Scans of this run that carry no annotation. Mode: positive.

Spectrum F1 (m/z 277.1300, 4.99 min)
230.9781/100.0
258.9727/38.3
128.0616/6.9
202.9832/4.6

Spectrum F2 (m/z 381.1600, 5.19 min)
363.1456/100.0
317.1387/92.6
345.1337/83.1
299.1276/64.8
257.1169/62.4
215.1075/62.3
303.1245/60.4
335.1513/56.4
285.1121/55.5
229.1223/55.1
271.1329/53.3
187.1118/50.3
275.1284/47.8
173.0965/47.7

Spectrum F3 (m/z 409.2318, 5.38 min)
409.2355/100.0
391.1318/28.2
391.1828/27.5
345.1328/24.3
373.1686/22.5
313.1436/21.6
299.1275/21.4
257.1177/20.8
331.1177/20.3
313.1064/19.6
285.1148/19.0
89.0597/18.9
157.1015/18.7
327.1589/18.5

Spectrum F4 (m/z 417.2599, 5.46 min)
367.1339/100.0
226.1445/83.9
382.1584/79.6
364.1458/77.8
385.1363/73.4
371.8744/72.4
109.0649/64.6
336.1518/54.2
322.1349/48.4
107.0853/47.9
119.0856/47.0
399.2474/46.3
368.1411/46.2
399.1849/44.7

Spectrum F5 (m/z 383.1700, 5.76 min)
224.1648/100.0
305.1377/58.2
287.1275/58.1
365.1604/56.2
383.1659/53.9
319.1545/53.6
301.1429/52.5
259.1331/50.9
348.1514/48.8
347.1489/47.7
366.1618/46.6
241.1227/39.8
119.0856/38.5
351.2281/38.5

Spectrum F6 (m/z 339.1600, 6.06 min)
165.0911/100.0
217.1224/81.6
109.0648/66.9
321.1700/66.1
321.1334/61.6
175.1118/61.3
215.1070/60.0
271.1102/55.2
235.1326/54.0
189.1277/52.8
261.1101/51.1
173.0961/49.6
303.1588/47.6
275.1280/45.3

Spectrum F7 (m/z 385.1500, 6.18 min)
385.1470/100.0
213.0735/33.6
281.0994/29.7
299.1099/28.4
195.0630/24.2
117.0547/9.1
127.0366/2.4

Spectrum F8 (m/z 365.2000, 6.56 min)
365.1987/100.0
347.1490/89.3
287.1277/88.3
319.1541/75.4
301.1433/74.8
329.1750/74.8
255.1378/67.1
259.1331/65.5
241.1226/63.2
347.1862/62.9
287.1640/60.7
157.1012/60.6
95.0855/60.4
269.1173/60.1

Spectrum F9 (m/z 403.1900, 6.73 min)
121.0648/100.0
385.1628/91.3
93.0699/76.9
109.0650/72.0
357.1676/71.5
119.0856/69.2
135.0806/68.9
129.0185/67.8
107.0858/67.5
339.1601/66.8
133.1014/65.6
177.0914/62.3
95.0856/61.3
121.1011/60.2

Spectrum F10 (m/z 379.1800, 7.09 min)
379.1749/100.0
361.1644/60.7
287.0850/59.8
301.1433/52.7
255.1380/47.3
241.1221/43.3
315.1585/40.0
213.1278/39.2
343.1540/38.0
283.1330/36.6
347.1498/35.2
333.1696/34.3
273.1486/30.7
171.1169/30.3

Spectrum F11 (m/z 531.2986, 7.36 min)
531.2996/100.0
513.2953/24.7
93.0700/18.6
109.0649/18.3
89.0598/17.5
99.0444/17.3
101.0599/17.0
121.1016/16.6
81.0702/16.3
119.0859/16.0
117.0549/16.0
91.0543/15.7
121.0648/15.3
145.1018/14.7

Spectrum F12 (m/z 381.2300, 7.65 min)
345.2425/100.0
363.2535/84.4
285.1486/53.8
303.1586/52.3
364.1841/47.9
363.1802/47.1
243.1381/45.4
346.1718/45.2
345.1718/44.4
133.1012/43.1
257.1548/41.1
349.1654/38.7
95.0856/38.7
161.0967/38.3

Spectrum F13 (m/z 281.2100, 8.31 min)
145.0844/100.0
144.0810/56.3
146.0879/50.6
281.2092/18.7
264.1291/6.1

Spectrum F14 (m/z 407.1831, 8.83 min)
121.1013/100.0
147.1175/99.7
119.0859/97.2
93.0701/96.1
109.1013/93.0
95.0856/90.6
109.0649/87.7
81.0701/85.2
375.1794/82.9
107.0856/78.2
133.1013/76.7
97.0649/76.6
145.1016/75.6
159.1171/75.3

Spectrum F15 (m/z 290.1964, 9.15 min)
227.1281/100.0
191.1068/47.0
241.1436/44.5
181.1225/37.0
163.1118/28.9
209.1175/25.0
111.0441/23.7
249.1476/16.1
153.1273/15.1
109.1014/10.7
163.1481/10.3
122.0269/8.4
135.1170/8.4
272.2368/7.7

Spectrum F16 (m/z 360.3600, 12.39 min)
360.3626/100.0
91.0543/28.6
268.2996/16.8
119.0856/2.4

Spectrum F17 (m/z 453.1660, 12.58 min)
385.1787/100.0
366.3163/10.7

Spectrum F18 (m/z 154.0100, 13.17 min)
112.9668/100.0
84.9598/67.5
90.0007/57.3
101.0113/47.2
130.9774/46.8
99.0059/25.1
130.9890/23.4
89.0021/23.3
113.9637/18.6
89.9509/16.9
98.0073/16.7
119.9572/13.5
112.9786/13.1
99.9871/12.2

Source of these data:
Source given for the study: environmental samples
Acquired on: Q Exactive
Preparation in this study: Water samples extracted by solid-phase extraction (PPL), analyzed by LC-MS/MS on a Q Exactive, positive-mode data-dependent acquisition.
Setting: coral reef, Moorea
Extract: solid-phase extraction (PPL)
Material: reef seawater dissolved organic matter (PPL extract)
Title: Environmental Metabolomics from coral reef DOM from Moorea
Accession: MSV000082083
